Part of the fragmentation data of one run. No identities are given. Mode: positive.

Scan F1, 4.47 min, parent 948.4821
84.0818 3
144.1027 4
189.1651 3
306.1551 4
450.1971 9
466.1937 8
468.2094 56
469.2125 11
470.2147 2
948.4831 100

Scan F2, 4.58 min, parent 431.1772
158.9967 12
189.1655 9
200.0427 8
201.0080 18
219.0184 44
237.0291 70
255.0392 9
261.0281 25
279.0395 100
280.0445 10

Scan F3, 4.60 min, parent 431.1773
121.1034 11
185.0436 11
189.1647 9
201.0080 13
219.0188 35
237.0284 41
261.0295 20
279.0401 100
321.0488 11
353.1811 9

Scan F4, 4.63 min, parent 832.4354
113.0603 5
277.1816 2
345.2439 9
346.2469 2
404.3185 2
406.3336 5
788.4458 19
789.4490 8
790.4513 2
832.4359 100

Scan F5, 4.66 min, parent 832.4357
113.0602 6
277.1830 3
345.2445 12
346.2473 2
347.2573 2
406.3334 6
407.3358 2
788.4451 20
789.4484 9
832.4349 100

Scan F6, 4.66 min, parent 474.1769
127.0388 6
189.1633 7
201.0089 9
219.0193 25
237.0293 39
261.0298 24
279.0395 100
280.0421 13
321.0501 14
389.0399 10

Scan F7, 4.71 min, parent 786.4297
84.0813 10
121.1019 5
144.1025 13
189.1650 4
306.1568 10
450.1991 15
466.1936 14
468.2095 100
469.2127 21
786.4291 85

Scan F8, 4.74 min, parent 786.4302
84.0828 6
144.1027 29
288.1444 8
306.1573 20
345.2455 6
450.2001 19
466.1927 10
468.2089 87
469.2107 18
786.4299 100

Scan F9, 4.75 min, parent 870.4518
124.1128 61
125.1159 5
238.1448 5
424.3240 4
442.3341 89
443.3374 28
444.3467 11
460.3446 26
461.3468 8
870.4518 100

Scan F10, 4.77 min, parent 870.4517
124.1128 65
125.1162 6
238.1453 5
374.2708 3
442.3340 88
443.3373 28
444.3460 11
460.3441 24
461.3488 8
870.4520 100

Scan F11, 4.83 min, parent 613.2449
219.0187 11
237.0286 13
261.0301 22
271.2436 12
279.0402 100
280.0450 9
321.0515 29
335.0681 10
389.0402 26
467.0723 11

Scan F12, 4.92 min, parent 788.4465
113.0617 17
145.0508 9
277.1816 8
301.2163 7
345.2441 16
406.3352 9
785.3087 11
786.3085 9
786.4362 9
788.4424 100

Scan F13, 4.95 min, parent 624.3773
84.0818 5
144.1023 7
304.1403 11
306.1568 30
307.1605 4
477.9918 4
540.0090 11
558.0188 4
622.0316 100
624.3770 31

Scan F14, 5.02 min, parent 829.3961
146.0607 8
250.1562 100
251.1592 18
293.1299 6
310.1926 9
338.1873 14
356.1998 13
474.2057 7
826.4616 8
829.3931 42

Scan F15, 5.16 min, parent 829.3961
146.0604 6
250.1564 100
251.1593 13
293.1300 8
310.1931 6
312.2086 7
338.1884 17
356.2000 14
723.3524 10
829.3957 58

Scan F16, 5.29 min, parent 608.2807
243.0481 8
245.0650 14
287.0392 33
288.0442 4
289.0555 100
290.0583 9
341.2114 2
359.2219 5
563.2864 3
608.2801 12

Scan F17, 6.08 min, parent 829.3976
120.0812 20
146.0609 100
217.1353 17
291.1155 60
293.1280 33
309.1275 28
355.1316 27
417.1816 17
619.2596 31
620.2592 15

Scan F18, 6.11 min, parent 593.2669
105.0226 4
127.0404 11
145.0518 14
189.0424 5
201.0557 17
249.0654 7
286.1449 100
287.1479 15
308.1268 59
309.1325 9

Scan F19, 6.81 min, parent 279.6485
104.1078 68
125.0000 44
131.0032 29
136.9314 26
149.0143 24
154.9412 31
180.9594 28
184.0744 100
198.9680 33
216.9793 34

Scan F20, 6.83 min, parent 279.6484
104.1067 42
112.9909 26
125.0000 41
131.0023 27
133.0645 56
149.0174 30
154.9396 27
184.0754 100
198.9702 40
216.9783 31

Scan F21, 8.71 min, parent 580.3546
119.0818 6
309.2776 28
310.2830 8
505.3409 5
580.3503 100

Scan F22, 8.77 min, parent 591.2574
487.2479 6
519.2610 3
531.2438 12
532.2482 7
533.2586 21
534.2570 5
588.5515 4
589.2480 4
589.4199 3
591.2596 100

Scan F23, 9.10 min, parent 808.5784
146.9820 60
184.0744 100
519.2952 12
603.5342 26
604.5337 11
625.5178 48
626.5237 19
749.5118 61
750.5132 30
808.5848 89

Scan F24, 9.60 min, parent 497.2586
159.0114 8
174.9894 9
189.0063 13
191.0018 8
225.0435 15
332.1535 9
333.1471 7
335.2606 20
494.5691 100
495.5706 47

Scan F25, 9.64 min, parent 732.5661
184.0738 100
262.2538 12
263.2393 4
280.2654 15
298.2755 11
534.4922 9
552.4984 38
553.5047 17
570.5125 18
571.5114 8

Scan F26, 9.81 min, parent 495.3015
203.0509 12
495.3049 100

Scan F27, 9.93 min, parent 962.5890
337.2736 1
338.2771 1
681.3467 5
682.3534 2
683.3613 7
684.3718 2
962.5936 100

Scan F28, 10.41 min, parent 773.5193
184.0743 100
185.0763 7
195.0047 20
495.2979 5
519.2911 5
631.5652 17
632.5721 8
770.6036 6
771.5140 5
773.5196 62

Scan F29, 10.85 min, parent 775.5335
184.0725 46
195.0031 15
335.2564 11
339.2897 18
519.2948 9
631.5754 14
632.5620 12
772.5098 7
772.6078 7
775.5331 100

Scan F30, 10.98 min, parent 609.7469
563.3683 5
609.7464 100

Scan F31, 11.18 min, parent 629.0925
117.0920 6
409.2718 3
438.2812 4
447.2957 5
467.3051 5
505.3292 3
621.4149 3
629.0917 100

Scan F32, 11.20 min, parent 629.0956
380.2537 3
389.2550 3
447.2974 4
496.3331 4
505.3274 2
629.0942 100

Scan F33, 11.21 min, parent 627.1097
117.0880 22
313.1995 20
409.7718 26
438.2914 25
447.2916 22
467.8157 20
505.3368 21
624.0348 100
624.3834 37

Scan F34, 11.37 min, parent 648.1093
467.3087 7
621.4117 6
648.1065 100

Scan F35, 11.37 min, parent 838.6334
146.9818 3
353.2683 5
613.4821 22
614.4921 9
615.4867 3
784.4958 3
838.6389 100

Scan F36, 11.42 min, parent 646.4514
351.2470 61
380.2451 82
389.2441 93
438.7922 76
467.3083 97
505.3372 100
563.3824 65
583.3884 67
622.4308 58

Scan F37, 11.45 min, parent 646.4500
389.2453 60
438.2834 96
447.2956 100
467.3136 90
505.3301 65
525.3553 55
525.8549 57

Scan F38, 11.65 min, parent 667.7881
186.1303 5
394.2453 6
409.2748 7
467.3075 5
510.8295 7
591.3830 5
613.4839 7
651.4357 10
651.7670 5
667.7877 100

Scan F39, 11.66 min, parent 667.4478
409.2674 6
467.3134 4
475.2963 3
481.3087 4
506.3375 6
621.4158 5
651.4257 4
651.7709 7
652.1082 4
667.4503 100

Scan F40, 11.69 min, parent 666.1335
311.2995 67
389.2526 76
438.2913 77
447.3016 72
452.2817 62
475.2856 64
621.4237 62
651.4410 73
651.7693 100
664.2801 71

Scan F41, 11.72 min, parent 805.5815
146.9827 5
341.3024 2
521.3092 14
522.3124 4
525.3381 4
526.3452 3
619.4695 3
749.5188 2
802.5329 6
805.5807 100

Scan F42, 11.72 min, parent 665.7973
87.0502 65
175.1337 52
351.2268 62
409.2728 100
423.7697 65
438.2856 86
447.2894 69
505.3391 76
649.4169 50
651.4402 62

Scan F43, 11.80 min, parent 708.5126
439.2043 13
495.2662 67
496.2690 21
551.3301 86
552.3316 32
607.3914 100
608.3943 44
663.4547 84
664.4570 43
665.4617 8

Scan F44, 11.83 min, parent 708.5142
439.2040 12
495.2654 87
496.2719 30
551.3303 100
552.3354 38
607.3920 95
608.3940 47
663.4521 85
664.4576 38
665.4612 10

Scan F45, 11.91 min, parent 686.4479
423.2648 5
452.2876 5
475.2868 4
533.3361 5
539.3457 5
671.1182 5
671.4595 6
683.4353 7
686.4489 100

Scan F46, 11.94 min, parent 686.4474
475.2867 4
505.3339 4
589.3655 4
649.4106 5
670.7820 8
671.1149 7
671.4584 5
684.6642 4
686.4486 100

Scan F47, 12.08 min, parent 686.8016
380.2459 6
389.2573 5
409.2700 10
447.3009 9
467.3061 5
467.8108 5
615.5000 13
616.4949 11
686.7997 100

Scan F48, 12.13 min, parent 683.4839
615.4014 5
615.4972 100
616.4983 48
617.5090 5

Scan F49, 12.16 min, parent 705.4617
200.1166 6
423.2661 7
452.2957 9
481.3072 5
607.3853 5
641.5174 28
642.5114 9
690.4615 10
703.5419 8
705.4662 100

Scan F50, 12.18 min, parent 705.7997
423.2649 5
452.7986 4
481.2931 4
510.3078 4
607.3896 5
641.5074 6
690.1312 6
690.4569 7
703.5584 8
705.7975 100

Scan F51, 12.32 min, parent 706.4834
467.3121 5
551.3375 6
703.5598 6
706.4811 100

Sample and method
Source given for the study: food metagenome
Mass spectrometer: maXis
Preparation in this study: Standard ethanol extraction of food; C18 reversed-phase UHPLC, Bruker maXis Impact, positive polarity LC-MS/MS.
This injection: method: C18 RP-UHPLC, maXis Impact, positive LC-MS/MS; extract: ethanol; material: Pepper_hot_chili_raw
Project: GFOP - Food - Plate13 complex
